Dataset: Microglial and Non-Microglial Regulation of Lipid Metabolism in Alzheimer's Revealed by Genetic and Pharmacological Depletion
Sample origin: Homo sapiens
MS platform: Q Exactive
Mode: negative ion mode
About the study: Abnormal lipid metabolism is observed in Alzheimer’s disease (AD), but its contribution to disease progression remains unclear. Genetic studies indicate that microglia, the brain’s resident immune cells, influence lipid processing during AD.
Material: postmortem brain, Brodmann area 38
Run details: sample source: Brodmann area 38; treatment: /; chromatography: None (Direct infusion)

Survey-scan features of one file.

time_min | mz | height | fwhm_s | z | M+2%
3.76 | 684.938 | 3.9e4 | 2 | - | -
3.76 | 566.948 | 2.7e4 | 4 | - | -
3.76 | 833.349 | 2.6e4 | 7 | - | -
3.77 | 586.858 | 2.5e4 | 5 | - | -
3.77 | 716.323 | 2.1e4 | 3 | - | -
3.78 | 603.123 | 3.2e4 | 7 | - | -
3.78 | 762.515 | 2.8e4 | 6 | - | -
3.79 | 708.931 | 2.1e4 | 6 | - | -
3.80 | 743.434 | 4.9e4 | 4 | - | -
3.80 | 708.940 | 4.7e4 | 12 | - | -
3.80 | 826.427 | 4.3e4 | 6 | - | -
3.80 | 699.974 | 3.9e4 | 7 | - | -
3.80 | 698.966 | 3.1e4 | 16 | - | -
3.80 | 750.931 | 3.1e4 | 5 | - | -
3.80 | 810.432 | 2.8e4 | 3 | - | -
3.80 | 728.505 | 2.7e4 | 8 | - | -
3.80 | 650.061 | 2.4e4 | 5 | - | -
3.81 | 681.467 | 2.4e4 | 4 | - | -
3.81 | 698.464 | 2.0e4 | 3 | - | -
3.83 | 851.555 | 3.2e4 | 12 | - | -
3.83 | 575.165 | 2.7e4 | 5 | - | -
3.83 | 586.346 | 2.6e4 | 9 | - | -
3.83 | 576.783 | 2.1e4 | 9 | - | -
3.83 | 908.632 | 2.0e4 | 4 | - | -
3.84 | 828.891 | 3.5e4 | 5 | - | -
3.84 | 888.474 | 2.9e4 | 4 | - | -
3.84 | 926.420 | 2.9e4 | 3 | - | -
3.84 | 560.330 | 2.7e4 | 6 | - | -
3.84 | 716.324 | 2.5e4 | 5 | - | -
3.84 | 571.286 | 2.4e4 | 5 | - | -
3.85 | 581.366 | 3.8e4 | 5 | - | -
3.85 | 678.459 | 3.0e4 | 5 | - | -
3.85 | 849.503 | 2.9e4 | 5 | - | -
3.87 | 743.435 | 6.8e4 | 2 | - | -
3.87 | 599.495 | 6.6e4 | 4 | - | -
3.87 | 593.445 | 6.5e4 | 8 | - | -
3.87 | 907.526 | 5.8e4 | 5 | - | -
3.87 | 714.996 | 4.7e4 | 5 | - | -
3.87 | 834.489 | 4.1e4 | 5 | - | -
3.87 | 821.546 | 3.9e4 | 8 | - | -
3.87 | 616.357 | 3.9e4 | 3 | - | -
3.87 | 576.281 | 3.8e4 | 12 | - | -
3.87 | 876.423 | 3.8e4 | 5 | - | -
3.87 | 623.292 | 3.5e4 | 8 | - | -
3.87 | 810.938 | 3.4e4 | 6 | - | -
3.87 | 914.631 | 3.4e4 | 4 | - | -
3.87 | 805.551 | 3.4e4 | 4 | - | -
3.87 | 959.414 | 3.1e4 | 5 | - | -
3.87 | 958.784 | 2.9e4 | 7 | - | -
3.87 | 586.859 | 2.9e4 | 4 | - | -
3.87 | 726.434 | 2.8e4 | 4 | - | -
3.89 | 771.388 | 5.8e4 | 7 | - | -
3.89 | 721.332 | 3.6e4 | 9 | - | -
3.89 | 587.498 | 3.3e4 | 4 | - | -
3.89 | 801.398 | 2.9e4 | 4 | - | -
3.89 | 794.943 | 2.7e4 | 8 | - | -
3.89 | 688.386 | 2.2e4 | 2 | - | -
3.90 | 858.464 | 6.2e4 | 7 | - | -
3.93 | 774.500 | 2.7e4 | 4 | - | -
3.94 | 886.599 | 5.5e4 | 3 | - | -
3.94 | 682.584 | 3.1e4 | 3 | - | -
3.94 | 759.530 | 3.1e4 | 4 | - | -
3.94 | 700.477 | 2.9e4 | 3 | - | -
3.94 | 943.794 | 2.6e4 | 4 | - | -
3.95 | 580.358 | 2.9e4 | 8 | - | -
3.98 | 782.528 | 3.3e4 | 7 | - | -
